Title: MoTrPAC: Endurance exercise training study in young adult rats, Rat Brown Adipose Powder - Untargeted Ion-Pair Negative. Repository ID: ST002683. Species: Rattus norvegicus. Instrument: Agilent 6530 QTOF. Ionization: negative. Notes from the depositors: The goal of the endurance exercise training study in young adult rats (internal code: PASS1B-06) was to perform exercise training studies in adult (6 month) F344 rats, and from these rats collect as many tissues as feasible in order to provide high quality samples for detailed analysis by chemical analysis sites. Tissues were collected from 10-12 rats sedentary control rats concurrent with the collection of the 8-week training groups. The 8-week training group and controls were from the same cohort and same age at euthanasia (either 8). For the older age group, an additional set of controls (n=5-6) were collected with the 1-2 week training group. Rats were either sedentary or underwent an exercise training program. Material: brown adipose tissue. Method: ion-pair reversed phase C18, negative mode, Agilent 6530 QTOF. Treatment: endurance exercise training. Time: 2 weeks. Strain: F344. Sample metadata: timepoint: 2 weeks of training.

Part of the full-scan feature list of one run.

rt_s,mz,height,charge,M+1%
560,783.095,4.9e3,1,23
560,714.085,3.5e3,-,-
560,960.202,2.9e3,1,47
561,626.052,7.2e3,1,23
561,689.047,7.1e3,1,24
561,711.032,3.5e3,-,-
562,1153.085,1.2e4,1,30
562,672.007,1.1e4,1,16
562,1170.124,8.1e3,1,39
562,622.070,6.6e3,1,21
562,1179.194,6.5e3,1,40
562,1192.104,5.8e3,1,35
562,1175.067,4.4e3,1,30
562,756.985,3.6e3,-,-
562,665.991,3.4e3,1,36
562,1177.199,2.5e3,1,41
564,133.015,2.2e3,-,-
565,704.043,5.6e3,1,22
565,650.030,3.5e3,1,36
565,1010.077,2.9e3,1,36
565,975.120,2.7e3,-,-
566,707.017,8.7e3,1,28
566,706.001,5.1e3,-,-
566,644.030,4.6e3,-,-
566,710.060,4.5e3,-,-
566,942.590,2.7e3,2,62
566,953.583,2.5e3,-,-
567,798.013,7.4e3,1,27
567,1142.118,4.4e3,1,38
567,953.137,4.3e3,-,-
567,791.994,3.2e3,-,-
567,726.032,3.0e3,1,37
568,882.990,3.9e3,1,23
568,1164.101,2.6e3,-,-
568,993.116,2.5e3,-,-
568,924.268,2.3e3,1,48
568,1015.100,2.3e3,-,-
568,967.968,2.2e3,1,26
569,259.019,3.9e3,-,-
570,174.041,5.1e3,-,-
570,663.087,3.6e3,-,-
570,524.113,3.1e3,1,44
571,272.089,4.5e3,-,-
572,698.124,5.8e3,1,35
572,354.044,4.8e3,1,18
572,143.991,2.5e3,-,-
573,673.053,1.1e4,1,27
573,610.057,5.1e3,1,19
573,225.927,3.2e3,-,-
573,780.012,2.6e3,1,23
574,695.035,4.7e3,1,20
574,217.004,3.9e3,-,-
574,141.017,2.9e3,-,-
574,1177.159,2.4e3,1,55
575,467.091,7.9e3,1,32
577,161.914,2.5e3,-,-
577,771.172,2.5e3,-,-
577,130.945,2.5e3,-,-
578,749.191,8.9e3,1,31
578,404.149,8.5e3,1,15
579,927.109,2.2e3,1,43
580,750.002,7.5e3,1,17
580,834.980,4.1e3,1,34
580,659.009,4.1e3,1,28
580,1183.081,3.9e3,1,51
580,382.100,3.5e3,-,-
580,905.130,2.9e3,1,50
580,1155.084,2.8e3,1,37
580,743.986,2.8e3,-,-
580,662.049,2.8e3,-,-
580,656.033,2.8e3,-,-
580,919.958,2.6e3,-,-
580,1177.067,2.3e3,1,43
581,590.090,1.0e4,1,19
581,788.067,1.0e4,1,26
581,687.051,5.7e3,1,22
581,810.049,5.2e3,-,-
581,832.032,3.1e3,1,27
582,682.128,1.0e4,1,24
582,1001.088,9.0e3,1,40
582,1023.071,7.0e3,1,30
582,1051.946,7.0e3,-,-
582,996.011,3.8e3,-,-
582,955.971,3.6e3,-,-
582,207.015,2.8e3,-,-
582,966.000,2.7e3,-,-
583,245.022,5.5e3,-,-
583,115.005,3.0e3,-,-
583,1006.030,2.4e3,-,-
583,157.012,2.4e3,-,-
583,1045.054,2.3e3,1,47
583,135.031,2.2e3,-,-
584,160.044,6.5e3,1,12
584,962.067,6.0e3,1,30
584,526.995,5.8e3,-,-
584,846.020,4.1e3,1,30
584,678.097,3.1e3,1,34
584,868.003,2.8e3,-,-
584,464.000,2.5e3,-,-
584,548.976,2.4e3,-,-
